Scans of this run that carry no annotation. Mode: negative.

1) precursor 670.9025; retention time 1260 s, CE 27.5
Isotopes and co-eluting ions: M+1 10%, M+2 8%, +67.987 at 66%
91.9743 100
274.3102 33
138.7868 33
82.0892 28
53.4923 24
56.8260 23

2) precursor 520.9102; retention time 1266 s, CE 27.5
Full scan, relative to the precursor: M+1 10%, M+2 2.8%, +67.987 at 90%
91.9755 100
335.5429 43
93.0903 36
112.5849 34
51.6735 29

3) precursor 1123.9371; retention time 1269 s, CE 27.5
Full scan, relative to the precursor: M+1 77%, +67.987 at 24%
1063.9143 100
781.6609 99
779.6392 82
91.9786 68
91.9724 67
281.2488 53
168.0446 42
543.9628 36
554.9216 33
78.9593 24
247.1964 24
210.8552 23
142.9511 23
101.8908 22

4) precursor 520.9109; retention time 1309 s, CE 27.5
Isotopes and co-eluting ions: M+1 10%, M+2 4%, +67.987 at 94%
91.9754 100
325.4550 39
99.3073 33
68.3840 32
69.0855 31
89.6982 29
55.3423 28
56.3934 26

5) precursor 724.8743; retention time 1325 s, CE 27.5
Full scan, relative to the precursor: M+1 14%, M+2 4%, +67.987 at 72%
91.9773 100
112.9874 100
248.9609 88
91.9714 64
706.1210 49
623.3162 46
319.3912 44
575.5855 41
718.6590 40
133.9515 36
83.0220 33

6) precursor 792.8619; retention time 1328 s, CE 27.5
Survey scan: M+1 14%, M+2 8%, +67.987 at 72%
248.9600 100
112.9873 100
91.9773 97
316.9503 56
615.6984 51
508.7147 49
447.0876 48
78.9018 47
91.9722 41

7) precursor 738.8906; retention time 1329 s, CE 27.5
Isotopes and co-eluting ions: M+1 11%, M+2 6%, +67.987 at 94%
91.9735 100
112.9871 45
562.5580 38
421.3147 38
382.7615 32
289.2442 32
209.2412 28

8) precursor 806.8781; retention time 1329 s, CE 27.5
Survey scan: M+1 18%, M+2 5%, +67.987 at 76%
91.9758 100
248.9615 56
112.9876 55
676.2816 33
729.1485 31
156.8086 28

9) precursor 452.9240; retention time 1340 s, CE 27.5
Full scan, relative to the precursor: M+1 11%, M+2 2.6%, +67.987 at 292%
112.9871 100
91.9747 36
356.1377 21
202.1551 17
75.0964 14

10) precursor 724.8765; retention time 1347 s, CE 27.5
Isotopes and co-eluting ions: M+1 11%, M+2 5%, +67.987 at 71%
91.9769 100
112.9871 59
248.9601 55
521.0383 40
441.0459 39
91.9717 38
439.0950 35
73.1069 31
60.0896 27

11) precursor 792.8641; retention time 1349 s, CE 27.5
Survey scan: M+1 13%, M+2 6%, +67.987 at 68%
91.9734 100
112.9871 76
248.9627 75
180.9732 56
316.9471 52
498.2449 51
91.9782 46
372.1478 46
64.9530 45
74.9576 38
63.0959 36
175.0558 36

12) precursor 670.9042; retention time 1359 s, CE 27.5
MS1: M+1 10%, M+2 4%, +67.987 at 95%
91.9779 100
383.7755 50
539.0473 48
338.3758 47
344.1881 47
237.1626 44
306.8768 42
338.4176 41
112.9868 40
203.8395 40
111.1466 37
120.9563 37
66.8974 36

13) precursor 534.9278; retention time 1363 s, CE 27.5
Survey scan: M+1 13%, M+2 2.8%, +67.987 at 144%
91.9780 100
112.9872 74
294.2418 56
63.9376 51
100.9135 51
182.2041 49
52.0414 49
71.9028 47
149.0557 47

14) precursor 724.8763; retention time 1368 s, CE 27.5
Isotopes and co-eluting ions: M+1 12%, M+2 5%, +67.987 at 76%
91.9760 100
112.9869 43
514.9786 28
414.2637 28
490.7462 27
101.9579 23
50.9660 21
62.0545 20

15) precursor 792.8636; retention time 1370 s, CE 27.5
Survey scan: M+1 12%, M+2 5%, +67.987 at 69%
91.9764 100
248.9601 81
159.9953 40
358.6970 32
103.9073 31
112.9871 30
57.9220 27

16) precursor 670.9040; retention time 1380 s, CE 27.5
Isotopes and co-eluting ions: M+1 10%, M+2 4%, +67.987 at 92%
91.9762 100
112.9874 56
457.1649 36
588.0597 35
218.2390 26

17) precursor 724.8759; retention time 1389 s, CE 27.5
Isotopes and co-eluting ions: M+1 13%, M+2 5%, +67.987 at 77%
91.9764 100
112.9871 63
411.7096 36
273.7926 35
590.7931 34
248.9604 33
379.6919 33
263.1907 32
514.2964 30
250.7167 28

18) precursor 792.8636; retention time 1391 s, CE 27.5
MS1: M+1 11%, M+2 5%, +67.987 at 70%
248.9613 100
91.9767 77
112.9872 76
292.9285 42
280.9805 37
68.9010 37
67.9265 32

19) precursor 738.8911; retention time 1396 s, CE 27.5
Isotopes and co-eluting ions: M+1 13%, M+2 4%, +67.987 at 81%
91.9759 100
288.8437 27
196.9283 26
345.3082 26
112.9874 25
71.1040 22

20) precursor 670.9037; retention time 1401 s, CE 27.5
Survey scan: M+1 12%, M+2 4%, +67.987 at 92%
91.9746 100
112.9870 66
640.1445 39
474.4535 37
179.8450 32
144.1348 30
137.1375 26

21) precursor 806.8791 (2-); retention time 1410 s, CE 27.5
248.9599 100
112.9867 62
391.2305 47
545.4838 47
506.1082 43
328.8053 38
147.5959 31
172.7369 31

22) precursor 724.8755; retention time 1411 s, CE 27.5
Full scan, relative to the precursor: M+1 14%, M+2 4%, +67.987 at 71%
91.9742 100
248.9601 47
180.9725 34
112.9869 33
164.9712 27
344.2066 25
388.9147 25
137.8438 24

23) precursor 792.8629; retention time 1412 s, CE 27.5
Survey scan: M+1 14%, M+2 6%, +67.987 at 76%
91.9745 100
112.9869 58
248.9596 50
531.6797 26
392.2093 26
187.8220 20

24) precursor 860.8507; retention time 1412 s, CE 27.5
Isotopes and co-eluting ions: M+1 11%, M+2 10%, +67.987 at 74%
248.9619 100
91.9731 91
112.9874 86
180.9749 50
378.8344 43
108.9906 35
364.4476 33
332.0618 32
113.0260 32
102.1275 31
125.8598 31
237.9330 30
177.1726 28

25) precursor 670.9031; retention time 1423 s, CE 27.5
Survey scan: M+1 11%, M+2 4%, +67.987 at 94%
91.9731 100
112.9871 87
518.6254 65
539.1299 59
339.1053 57
122.0260 55

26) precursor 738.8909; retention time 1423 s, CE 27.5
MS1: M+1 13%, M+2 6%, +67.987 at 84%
91.9780 100
91.9721 80
405.4166 38
657.5162 38
127.8504 36
124.1668 36
63.0638 31

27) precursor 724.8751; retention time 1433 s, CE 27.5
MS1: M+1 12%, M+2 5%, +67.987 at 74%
91.9735 100
248.9604 49
112.9876 40
676.9793 36
547.3548 35
513.9946 32
194.0742 28
53.9762 27
84.9327 25
56.9354 24

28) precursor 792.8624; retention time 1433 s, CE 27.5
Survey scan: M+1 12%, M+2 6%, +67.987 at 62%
91.9755 100
248.9607 75
112.9873 44
780.9775 24
304.8676 23
106.0658 21
195.2312 20
139.8318 20
139.9823 19

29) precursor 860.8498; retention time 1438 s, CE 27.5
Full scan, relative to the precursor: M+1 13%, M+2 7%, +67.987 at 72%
91.9745 100
248.9612 59
112.9867 37
316.9478 26
455.3902 22
554.5803 22
173.0387 21
182.0327 21
124.9631 20
132.9134 20
140.8155 18
97.9527 18

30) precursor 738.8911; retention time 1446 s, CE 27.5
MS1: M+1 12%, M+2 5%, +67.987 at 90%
91.9730 100
112.9871 48
734.0523 36
89.9679 30
81.0434 28
73.0297 28
84.9206 27

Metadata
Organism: Mus musculus
Instrument: Thermo Q Exactive Orbitrap
Sample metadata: medium: high-fat diet; treatment: dimethyl fumarate; material: blood plasma; chromatography: Reversed phase; Thermo Acclaim C30 (150 x 2.1mm,3um); sample source: Plasma
Data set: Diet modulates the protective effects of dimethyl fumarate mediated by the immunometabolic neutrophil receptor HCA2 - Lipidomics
